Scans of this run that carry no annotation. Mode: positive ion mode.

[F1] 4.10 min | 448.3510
strong (>30%): 430.340 431.343
medium (5-30%): 128.073 432.346
weak (<5%): 161.136 273.226

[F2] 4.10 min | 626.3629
strong (>30%): 468.258 593.345 623.042 626.359
medium (5-30%): 89.062 133.089 301.161 343.171 344.178 469.261 541.021 594.347 624.046
weak (<5%): 177.117 329.160 540.017 559.028 622.041

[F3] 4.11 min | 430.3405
strong (>30%): 430.340
medium (5-30%): 128.073 161.136
weak (<5%): 89.061 100.078 114.095 129.077 133.089 140.110 156.104 158.121 161.100 177.114 233.082 255.216 256.219 273.227 412.329

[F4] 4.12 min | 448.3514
strong (>30%): 430.340 431.343
medium (5-30%): 128.073 432.346
weak (<5%): 161.137 273.228

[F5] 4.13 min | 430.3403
strong (>30%): 430.340
medium (5-30%): 100.078 128.074
weak (<5%): 89.063 133.091 137.064 140.112 147.120 156.105 161.137 177.113 181.055 233.076 255.215 273.223 369.070 428.239 428.298

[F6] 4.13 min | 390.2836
strong (>30%): 168.106 194.109 265.195 390.285
medium (5-30%): 108.081 126.095 134.100 150.094 180.107 195.114 247.184 257.087 264.188 266.199 373.204
weak (<5%): 169.108 193.097 205.172

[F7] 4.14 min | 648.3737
strong (>30%): 337.111 648.375
medium (5-30%): 89.063 102.070 124.084 133.090 146.096 177.118 338.114 349.170 351.220 399.110
weak (<5%): 233.083 261.116 335.148 335.187 617.342 645.363

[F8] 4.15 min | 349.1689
strong (>30%): 241.101 349.168
medium (5-30%): 93.072 105.072 207.105 229.093 243.115 257.128 285.128 286.143 333.197 347.200

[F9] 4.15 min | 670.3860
strong (>30%): 670.385
medium (5-30%): 133.088
weak (<5%): 89.063 102.071 124.084 155.100 177.116 355.214 359.149 545.315 633.310 650.369 667.387 667.874

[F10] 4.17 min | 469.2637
strong (>30%): 261.114 467.265 469.265
medium (5-30%): 89.062 121.068 127.117 133.092 141.069 157.062 163.078 177.117 189.046 193.082 209.080 233.078 234.093 251.082 451.289

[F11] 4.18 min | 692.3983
strong (>30%): 692.398
weak (<5%): 83.087 89.060 133.088 144.083 155.103 166.093 177.115 221.141 262.109 337.105 349.165 363.210 375.192 485.223 622.037 689.398 690.405

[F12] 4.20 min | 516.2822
strong (>30%): 396.332 516.283
medium (5-30%): 397.336
weak (<5%): 98.098 233.079 398.341 412.320 418.313

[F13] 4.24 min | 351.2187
strong (>30%): 349.166 351.218
medium (5-30%): 349.201
weak (<5%): 124.040 148.116 217.082 261.113 290.215 318.207 333.206 336.220 337.226

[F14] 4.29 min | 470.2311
strong (>30%): 345.147
medium (5-30%): 111.056 139.050 147.119 149.101 157.063 180.102 224.129 233.084 235.092 261.111 287.144 330.142 346.151 347.161 467.234 467.272 468.212

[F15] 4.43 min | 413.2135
strong (>30%): 112.077 131.084 413.210
medium (5-30%): 107.085 125.096 135.080 149.097 161.132 163.146 171.099 253.112 350.174 351.135 398.231 410.258 411.160 411.194 411.232

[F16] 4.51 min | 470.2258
strong (>30%): 261.109 301.153
medium (5-30%): 139.049 179.105 216.123 233.077 251.122 252.127 262.110 273.164 293.132 302.157 303.154 324.182 397.185 467.222 467.262 468.264

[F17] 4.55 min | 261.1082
strong (>30%): 261.107
medium (5-30%): 105.033 160.990 179.000 197.010
weak (<5%): 112.993 161.992 162.993 164.985 180.005 182.993 184.006 193.126 198.013 201.001 215.020 216.027 217.023

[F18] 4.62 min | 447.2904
strong (>30%): 447.289
medium (5-30%): 160.992 163.074 179.000 180.100 215.021 261.107 445.265
weak (<5%): 105.033 107.049 149.060 150.094 197.011 217.139 277.074 295.084 313.095 335.178

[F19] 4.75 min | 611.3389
strong (>30%): 150.091 168.102 275.175 293.185
medium (5-30%): 151.093 169.105 180.100 233.163 276.178 294.188 301.153 302.157 609.308 611.343
weak (<5%): 126.093 166.086 571.260 608.335

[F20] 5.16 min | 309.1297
strong (>30%): 309.131
medium (5-30%): 133.100 149.095 159.118 165.090 201.078 219.088 237.100
weak (<5%): 143.086

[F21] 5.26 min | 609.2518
strong (>30%): 549.226 609.248
medium (5-30%): 143.085 161.095 194.117 227.140 233.080 261.109 309.148 337.103 369.167 429.183 489.207 490.209 550.232 551.231 607.370
weak (<5%): 169.104

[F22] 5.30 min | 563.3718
strong (>30%): 563.372
medium (5-30%): 561.340
weak (<5%): 93.071 127.097 142.937 149.060 180.101 261.112 319.187 323.186 363.213 385.306 445.253 447.266 448.280 527.383 560.343 561.275

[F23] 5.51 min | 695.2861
strong (>30%): 635.264 695.285
medium (5-30%): 253.156 254.160 260.163 337.102 395.178 515.221 575.242 576.247 636.268 637.271 693.429
weak (<5%): 261.167 305.172 437.253 456.200 693.378

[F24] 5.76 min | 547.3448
strong (>30%): 547.346
medium (5-30%): 142.938 337.104 545.355
weak (<5%): 119.085 125.094 193.118 233.077 261.111 263.085 337.239 338.107 433.225 438.198 439.197 453.180 487.303 529.318

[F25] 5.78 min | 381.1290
strong (>30%): 381.127
medium (5-30%): 105.030 109.103 149.058 228.195 243.098 259.093
weak (<5%): 161.136 303.188 337.100

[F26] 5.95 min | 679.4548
strong (>30%): 337.104 365.133 415.280 679.458
medium (5-30%): 270.277 288.289 338.106 357.276 365.228 366.137 416.284 433.290 677.394 677.435
weak (<5%): 363.122 363.215 365.189 677.891

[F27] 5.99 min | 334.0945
strong (>30%): 105.033 149.059
medium (5-30%): 106.037 150.063 160.991 179.001 197.012 215.022
weak (<5%): 77.038 161.994 249.042 267.053

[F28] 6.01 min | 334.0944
strong (>30%): 105.033 149.059 160.991
medium (5-30%): 106.037 150.063 179.001 197.012 215.022
weak (<5%): 77.039 161.994 180.005 249.042 267.053

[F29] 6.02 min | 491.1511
strong (>30%): 105.033 149.059 334.094 475.104
medium (5-30%): 106.037 150.063 160.991 179.001 197.012 215.022 249.043 267.053 285.064 335.097 371.079 389.090 476.108
weak (<5%): 372.083

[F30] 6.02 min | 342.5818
strong (>30%): 105.034 149.059
medium (5-30%): 77.038 106.037 150.063 182.973 194.973 204.969 212.984 220.989 239.000 265.015 283.026
weak (<5%): 81.034 176.999 196.953 240.000 266.017

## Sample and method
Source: Homo sapiens
Instrument: maXis
Sample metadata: treatment: after probiotic supplement; method: C18 RP-UHPLC, positive, Bruker maXis Impact; clinical group: pregnant; material: rectal swab
Data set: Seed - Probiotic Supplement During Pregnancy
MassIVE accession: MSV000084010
